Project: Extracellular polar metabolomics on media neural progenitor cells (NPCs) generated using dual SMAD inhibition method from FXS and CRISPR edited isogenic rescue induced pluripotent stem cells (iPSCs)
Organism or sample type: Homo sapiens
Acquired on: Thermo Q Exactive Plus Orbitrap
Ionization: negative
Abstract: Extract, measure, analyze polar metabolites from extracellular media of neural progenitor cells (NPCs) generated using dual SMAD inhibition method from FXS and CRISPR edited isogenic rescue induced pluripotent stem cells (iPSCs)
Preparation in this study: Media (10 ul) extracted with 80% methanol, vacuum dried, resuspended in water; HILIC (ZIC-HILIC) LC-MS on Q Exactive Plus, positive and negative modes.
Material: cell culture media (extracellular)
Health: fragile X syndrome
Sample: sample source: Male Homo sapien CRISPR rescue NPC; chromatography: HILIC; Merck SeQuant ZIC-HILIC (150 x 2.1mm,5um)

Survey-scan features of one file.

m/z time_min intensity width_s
76.969 13.28 5.2e6 12
134.046 13.31 7.8e6 13
106.040 13.31 6.0e6 12
107.035 13.31 3.8e6 17
145.051 13.31 1.4e6 12
91.029 13.31 8.1e5 16
94.992 13.33 1.2e6 7
154.946 13.38 5.7e6 9
94.979 13.40 2.1e7 13
76.969 13.40 4.9e6 4
154.946 13.52 5.0e6 6
76.969 13.52 4.7e6 9
94.992 13.52 1.4e6 10
112.936 13.52 1.3e6 13
76.969 13.57 4.9e6 4
161.045 13.67 5.3e6 7
94.992 13.67 1.4e6 7
134.046 13.69 7.8e6 7
76.969 13.77 4.7e6 16
94.979 13.79 2.0e7 16
134.046 13.79 7.8e6 9
154.946 13.79 4.7e6 9
161.045 13.81 5.3e6 9
76.969 13.81 4.5e6 6
181.071 13.86 1.1e6 6
134.046 13.93 7.6e6 6
154.946 13.93 4.1e6 6
94.992 13.93 1.5e6 7
94.979 14.01 1.8e7 7
76.969 14.05 4.4e6 14
94.979 14.13 1.8e7 9
134.046 14.30 7.6e6 6
76.969 14.32 4.2e6 14
134.046 14.39 7.7e6 9
94.992 14.39 1.8e6 27
154.946 14.42 3.5e6 6
134.046 14.51 7.5e6 4
154.946 14.51 3.3e6 4
94.979 14.54 1.8e7 12
94.979 14.66 1.7e7 9
125.023 14.68 2.2e6 119
161.045 14.71 5.5e6 10
94.992 14.80 2.2e6 7
94.979 14.83 1.7e7 9
154.946 14.83 2.6e6 12
161.045 14.85 5.9e6 58
134.046 14.88 8.2e6 7
107.035 14.88 4.1e6 103
91.029 14.88 9.1e5 114
94.979 15.07 1.7e7 16
134.046 15.09 8.1e6 20
94.992 15.09 2.4e6 19
154.946 15.09 2.3e6 14
94.979 15.26 1.6e7 10
94.992 15.29 2.6e6 10
134.046 15.36 8.2e6 9
94.979 15.38 1.6e7 14
94.992 15.38 2.9e6 9
134.046 15.45 8.1e6 6
134.046 15.55 7.9e6 10
94.992 15.70 3.2e6 16
94.979 15.72 1.6e7 12
134.046 15.72 8.4e6 4
135.944 15.74 1.2e6 152
562.858 15.74 9.9e5 138
134.046 15.82 8.4e6 6
76.969 15.82 3.6e6 35
161.045 15.84 5.7e6 13
134.046 15.94 8.3e6 9
94.992 15.96 3.6e6 13
94.979 16.06 1.5e7 17
134.046 16.13 8.5e6 9
94.992 16.23 4.0e6 13
134.046 16.27 8.3e6 6
161.045 16.27 5.8e6 19
94.979 16.32 1.4e7 6
125.023 16.37 2.0e6 6
94.992 16.42 4.1e6 12
